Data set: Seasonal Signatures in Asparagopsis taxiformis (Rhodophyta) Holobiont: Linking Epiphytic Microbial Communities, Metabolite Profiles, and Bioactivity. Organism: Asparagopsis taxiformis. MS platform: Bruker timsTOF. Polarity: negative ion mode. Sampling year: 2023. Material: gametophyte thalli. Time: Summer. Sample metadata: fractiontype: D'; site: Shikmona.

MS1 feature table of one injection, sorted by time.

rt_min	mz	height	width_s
0.53	356.8443	4.2e3	16
0.53	115.0036	4.0e3	9
0.53	208.9277	2.8e3	7
0.56	221.8731	6.2e3	7
0.56	388.7526	6.1e3	6
0.56	300.7744	5.7e3	7
0.56	298.7756	5.2e3	7
0.56	136.9826	3.7e3	9
0.59	447.7726	6.5e3	9
0.59	156.8883	5.4e3	16
0.59	154.8904	4.8e3	16
0.59	236.9084	4.6e3	8
0.59	238.9063	4.5e3	8
0.59	344.6745	3.4e3	8
0.62	271.8443	6.3e3	8
0.62	312.8227	4.4e3	20
0.62	342.6758	3.6e3	9
0.62	180.9328	2.0e3	12
0.62	340.6777	1.8e3	11
0.62	157.0362	1.5e3	11
0.65	202.9875	5.6e3	16
0.65	132.9821	5.4e3	13
0.65	337.7401	5.3e3	11
0.65	392.6605	5.0e3	12
0.65	220.9962	3.4e3	25
0.65	515.5675	2.3e3	9
0.69	436.6493	6.8e3	11
0.69	388.6631	4.8e3	12
0.69	444.6433	3.6e3	15
0.69	374.9925	3.4e3	14
0.69	332.9818	2.1e3	11
0.69	439.6476	1.8e3	7
0.69	394.6574	1.7e3	9
0.72	171.8992	3.4e3	15
0.72	169.9014	2.4e3	16
0.72	246.8436	1.5e3	14
0.74	140.9516	3.8e3	17
0.74	219.8849	3.6e3	15
0.74	446.6400	1.7e3	10
0.77	111.9302	6.0e3	16
0.77	321.8583	1.7e3	12
0.79	142.9487	2.5e3	17
0.79	394.7773	1.5e3	12
0.81	230.8486	2.2e3	27
0.81	228.8508	1.6e3	17
0.84	184.8832	6.8e3	21
0.84	334.7260	2.3e3	15
0.84	260.8821	1.7e3	19
0.84	104.9750	1.5e3	11
0.84	520.5890	1.5e3	35
0.84	323.8568	1.4e3	8
0.86	182.8856	5.6e3	19
0.86	332.7282	2.1e3	19
0.86	138.9361	1.9e3	16
0.86	369.8443	1.9e3	18
0.86	252.8496	1.5e3	10
0.86	140.9333	1.5e3	10
0.88	112.9857	5.3e3	41
0.88	186.8804	2.4e3	12
0.90	522.5870	1.5e3	11
0.90	355.8291	1.4e3	11
0.92	298.7400	1.7e3	15
0.92	310.8266	1.6e3	15
0.92	388.7355	1.2e3	10
0.94	398.6549	1.4e3	11
0.96	190.9189	2.4e3	30
0.98	230.8717	1.2e3	11
1.01	142.9171	1.7e3	25
1.08	148.9462	1.8e3	13
1.13	146.9492	4.2e3	20
1.13	328.7233	2.2e3	20
1.15	130.8906	1.4e3	24
1.20	250.7539	1.9e3	81
1.20	326.7251	1.8e3	14
1.29	522.5872	1.1e3	9
1.34	256.8908	2.7e3	75
1.37	388.8349	1.5e3	10
1.41	298.9016	1.6e3	42
1.41	306.7845	1.4e3	25
1.41	162.9123	1.4e3	22
1.42	158.9177	3.9e3	38
1.42	116.9507	1.6e3	59
1.56	160.9148	3.8e3	38
1.56	142.9174	1.4e3	5
1.63	264.9255	1.2e3	7
1.68	198.9538	1.3e3	10
1.73	298.9017	1.3e3	10
1.75	264.9259	1.4e3	12
1.77	388.8344	1.5e3	39
1.80	322.8628	2.1e3	87
1.84	252.7517	1.8e3	71
1.87	142.9174	1.3e3	19
1.87	428.8277	1.2e3	8
1.87	202.8357	1.1e3	7
1.92	156.9433	2.1e3	203
2.01	260.8825	3.4e3	102
2.06	356.8440	1.7e3	61
2.08	262.8795	1.4e3	11
2.16	140.9195	1.3e3	15
2.20	264.9258	1.3e3	19
2.20	132.9823	1.1e3	11
2.28	204.8650	5.3e3	52
2.35	202.8674	3.3e3	56
2.35	206.8623	2.5e3	51
2.47	304.8320	2.5e3	67
2.61	306.8298	2.5e3	77
2.62	256.8911	1.1e3	12
2.76	306.8982	1.1e3	11
2.78	322.8634	1.3e3	13
2.85	118.9119	1.1e3	7
2.92	255.2332	1.8e3	42
3.05	288.8872	1.7e3	118
3.14	222.9151	4.0e3	214
3.14	264.9257	1.2e3	19
3.29	142.9171	1.2e3	7
3.31	350.6686	1.1e3	7
3.38	215.8491	1.2e3	9
3.48	246.8171	5.7e3	68
3.48	304.8318	1.4e3	9
3.53	188.9057	1.3e3	22
3.57	252.7516	1.5e3	29
3.57	120.9100	1.4e3	10
3.58	250.7537	1.7e3	53
3.60	328.8796	2.6e3	164
3.60	252.8098	1.8e3	68
3.62	194.8760	3.8e3	32
3.62	400.8681	1.1e3	9
3.64	196.8729	1.9e3	33
3.67	192.8788	2.9e3	33
3.74	394.8512	2.2e3	149
3.81	499.6761	2.1e3	43
3.88	138.8753	1.6e3	23
3.89	255.2328	1.7e3	29
3.89	501.6743	1.4e3	27
3.91	276.8183	6.9e3	27
3.91	272.8230	6.3e3	25
3.93	263.8353	1.4e3	21
4.01	418.6784	1.4e3	16
4.10	138.0197	2.3e3	17
4.12	250.8939	1.3e3	15
4.17	242.8202	3.8e3	19
4.17	278.8075	1.8e3	26
4.18	276.9372	1.8e3	20
4.18	466.6646	1.7e3	28
4.18	464.6665	1.6e3	25
4.20	292.8456	1.8e3	52
4.25	294.8439	1.4e3	25
4.29	420.1874	3.1e3	6
4.29	294.0987	2.0e3	5
4.30	534.5868	1.9e3	11
4.32	532.5892	1.5e3	11
4.36	255.2329	1.4e3	20
4.41	294.7625	5.2e3	50
4.43	140.9782	1.6e3	17
4.46	292.7645	4.6e3	49
4.50	202.9756	2.9e3	15
4.50	296.7605	1.9e3	43
4.50	362.8100	1.6e3	14
4.50	204.9721	1.4e3	15
4.52	178.0511	1.8e3	14
4.54	288.7688	2.0e3	17
4.54	322.7580	1.8e3	20
4.56	290.7668	2.0e3	48
4.58	400.8682	1.3e3	17
4.60	248.9233	3.1e3	18
4.60	320.7598	1.6e3	17
4.60	312.9139	1.3e3	10
4.63	406.7595	2.5e3	22
4.63	549.6609	1.6e3	25
4.65	144.0457	5.1e3	14
4.65	408.7572	2.7e3	23
4.67	201.0260	1.1e3	14
4.69	547.6627	3.4e3	40
4.71	120.0218	3.3e3	12
4.71	545.6647	3.0e3	36
4.71	143.1078	2.0e3	7
4.71	378.7473	1.9e3	12
4.71	380.7447	1.8e3	13
4.71	482.7770	1.5e3	7
4.73	366.7291	3.7e3	17
4.73	426.7513	2.0e3	18
4.73	368.7266	1.9e3	13
4.73	362.7338	1.5e3	10
4.75	364.7314	3.9e3	16
4.75	454.7465	2.5e3	14
4.78	280.8284	5.1e3	10
4.78	278.8301	3.1e3	12
4.78	282.8262	2.9e3	10
4.78	440.6629	2.9e3	16
4.78	124.9882	2.7e3	14
4.78	258.8438	2.5e3	17
4.78	438.6651	2.3e3	17
4.78	229.0358	2.0e3	9
4.78	346.7790	1.7e3	72
4.78	260.8419	1.4e3	9
4.78	330.8401	1.2e3	12
4.78	456.7451	1.2e3	7
4.78	344.8450	1.1e3	10
4.80	242.1766	6.7e3	9
4.80	256.8461	1.8e3	9
4.80	442.6603	1.6e3	16
4.82	151.0401	2.0e3	16
4.82	591.6124	1.6e3	25
4.82	344.7810	1.5e3	63
4.84	180.8423	4.8e3	101
4.86	184.8834	4.2e3	26
4.86	182.8856	2.8e3	18
4.86	253.1451	2.3e3	12
4.86	390.7421	1.5e3	18
4.86	255.2330	1.1e3	15
4.89	410.8547	5.8e3	9
4.89	118.8906	3.2e3	26
4.89	372.7316	2.8e3	19
4.89	209.1550	2.8e3	11
4.89	388.7442	2.6e3	25
4.89	408.8566	2.5e3	11
4.89	412.8528	2.2e3	17
4.89	194.0457	1.5e3	8
4.91	178.8444	4.9e3	116
4.91	376.7267	1.6e3	15
4.91	344.7366	1.5e3	11
4.91	264.8102	1.5e3	14
4.91	589.6144	1.3e3	11
4.93	374.7289	2.8e3	25
4.93	142.9173	2.7e3	100
4.93	386.7460	2.3e3	19
4.93	144.9650	1.5e3	59
4.95	192.9469	1.3e3	10
4.98	224.0932	3.8e3	8
4.98	408.7310	1.8e3	10
4.98	136.8776	1.6e3	91
5.00	178.0510	4.0e3	10
5.00	456.6590	2.6e3	8
5.00	448.6666	2.5e3	8
5.00	410.7284	2.3e3	7
5.03	252.7518	2.3e3	26
5.05	533.2248	3.1e3	6
5.05	292.8458	1.5e3	56
5.07	154.1240	2.1e3	6
5.10	426.8495	7.4e3	8
5.10	472.7694	2.0e3	6
5.10	474.7687	1.9e3	7
5.10	226.8740	1.5e3	35
5.12	424.8516	4.1e3	8
5.12	428.8477	3.6e3	7
5.12	222.0775	2.0e3	7
5.14	492.7964	2.2e3	5
5.14	494.7951	2.2e3	8
5.14	460.6337	1.6e3	6
5.16	118.9115	2.9e3	142
5.16	120.9096	2.5e3	153
5.16	346.7361	2.2e3	27
5.19	379.0413	4.0e3	8
5.19	335.0510	3.7e3	9
5.19	348.7362	2.5e3	11
5.19	204.9135	1.6e3	28
5.21	140.9193	2.8e3	116
5.21	284.7361	1.8e3	31
5.21	299.0449	1.7e3	19
5.23	312.8218	1.4e3	11
5.25	221.0674	2.2e3	32
5.25	388.6856	2.1e3	34
5.25	400.8680	1.4e3	8
5.25	288.7366	1.2e3	7
5.28	226.8347	7.7e3	48
5.28	240.7514	1.6e3	10
5.28	238.7536	1.6e3	11
5.28	160.9217	1.3e3	12
5.30	390.6835	3.2e3	35
5.30	224.8763	1.7e3	82
5.30	642.7097	1.5e3	5
5.32	418.6776	5.5e3	45
5.32	434.6913	2.7e3	39
5.32	392.6812	2.3e3	42
5.32	602.5136	1.8e3	30
5.32	458.6293	1.7e3	6
5.32	764.3640	1.6e3	19
5.32	620.5240	1.5e3	17
5.32	414.6827	1.4e3	13
5.32	309.8235	1.4e3	15
5.34	230.8310	6.6e3	51
5.34	464.5820	3.6e3	7
5.34	241.0751	1.6e3	15
5.34	604.5121	1.5e3	21
5.34	312.7553	1.3e3	7
5.37	512.6840	6.5e3	12
5.37	510.6865	4.8e3	12
5.37	454.5934	4.5e3	9
5.37	498.5828	3.4e3	9
5.37	508.5731	3.1e3	7
5.37	450.6432	1.8e3	7
5.40	392.7758	7.3e3	7
5.40	394.7737	6.1e3	9
5.40	514.6824	4.5e3	13
5.40	432.6937	3.6e3	42
5.40	478.7455	3.5e3	9
5.40	240.0793	3.0e3	28
5.40	390.7784	2.8e3	6
5.40	396.7710	2.5e3	6
5.40	448.6445	2.5e3	7
5.40	261.0598	2.2e3	34
5.42	440.7213	7.0e3	9
5.42	434.7283	4.5e3	7
5.42	498.1265	3.5e3	9
5.42	500.1248	3.2e3	7
5.42	440.1818	3.0e3	7
5.44	310.7574	3.0e3	43
5.44	308.7594	2.9e3	36
5.44	600.5153	1.4e3	24
5.47	187.0250	5.3e3	17
5.47	478.6776	4.8e3	7
5.47	486.6697	4.6e3	9
5.47	315.1579	3.4e3	7
5.47	416.6800	3.4e3	46
5.47	220.1468	2.4e3	6
5.47	312.7681	2.3e3	6
5.47	373.1023	2.3e3	6
5.47	436.6890	1.9e3	17
5.47	274.8214	1.5e3	39
5.50	448.7527	2.8e3	9
5.50	438.6842	1.4e3	8
5.50	450.7050	1.1e3	16
5.52	202.0511	5.5e3	8
5.52	446.7549	2.7e3	11
5.52	408.7133	2.3e3	6
5.52	408.7529	1.4e3	7
5.54	496.5904	6.5e3	8
5.54	490.5962	6.0e3	8
5.54	309.1710	4.9e3	13
5.54	420.6753	3.3e3	37
5.54	347.1253	2.0e3	10
5.56	452.7027	1.9e3	7
5.56	644.5071	1.6e3	4
5.56	522.7527	1.2e3	7
5.58	502.6818	7.5e3	8
5.58	452.6624	5.6e3	8
5.58	454.6603	4.4e3	8
5.58	450.6645	3.9e3	8
5.58	356.7179	2.8e3	9
5.58	354.7203	2.4e3	8
5.58	642.5082	2.4e3	7
5.58	430.6955	2.3e3	51
5.58	673.5014	2.1e3	7
5.58	502.7218	1.1e3	7
5.60	254.1036	4.8e3	7
5.60	442.6783	4.3e3	7
5.60	671.5034	3.3e3	9
5.60	444.6756	3.2e3	5
5.60	440.6802	2.7e3	8
5.60	496.6879	2.5e3	5
5.60	669.5057	2.3e3	8
5.60	282.8434	2.2e3	12
5.60	620.6054	2.2e3	5
5.60	504.6797	1.9e3	8
5.60	276.8194	1.5e3	37
5.62	622.6027	1.9e3	5
5.62	144.9648	1.5e3	22
5.63	450.7820	3.3e3	7
5.63	136.8776	1.3e3	25
5.65	359.9915	6.5e3	6
5.65	357.9935	6.3e3	7
5.65	286.8846	6.0e3	7
5.65	452.7790	2.9e3	7
5.67	288.8818	6.8e3	7
5.67	496.7290	4.1e3	7
5.67	494.7316	3.7e3	6
5.67	332.8716	3.5e3	6
5.67	290.8787	3.2e3	8
5.67	330.8744	2.8e3	7
5.67	498.7274	2.4e3	5
5.67	460.7834	2.4e3	5
5.67	612.6991	1.9e3	4
5.67	172.9109	1.8e3	13
5.67	334.8687	1.7e3	4
5.68	400.6677	4.8e3	9
5.68	376.8211	3.7e3	8
5.68	402.6657	3.5e3	9
5.68	398.6695	3.3e3	10
5.68	330.8350	3.3e3	9
5.68	496.6390	2.6e3	5
5.68	378.8192	2.3e3	6
5.68	100.9858	1.9e3	65
5.68	224.8761	1.7e3	20
5.68	342.8431	1.4e3	4
5.70	195.1391	7.4e3	7
5.70	332.8319	6.4e3	8
5.70	542.6771	6.4e3	7
5.70	538.6806	6.4e3	8
5.70	500.6407	4.9e3	8
5.70	498.6444	4.7e3	10
5.70	446.6388	4.2e3	7
5.70	502.6383	3.1e3	7
5.70	334.8285	3.1e3	10
5.70	336.8548	2.9e3	5
5.70	504.7323	2.9e3	5
5.70	418.7148	2.9e3	5
5.70	416.7171	2.3e3	4
5.70	374.8233	2.2e3	7
5.70	420.7136	2.0e3	6
5.70	478.7362	2.0e3	5
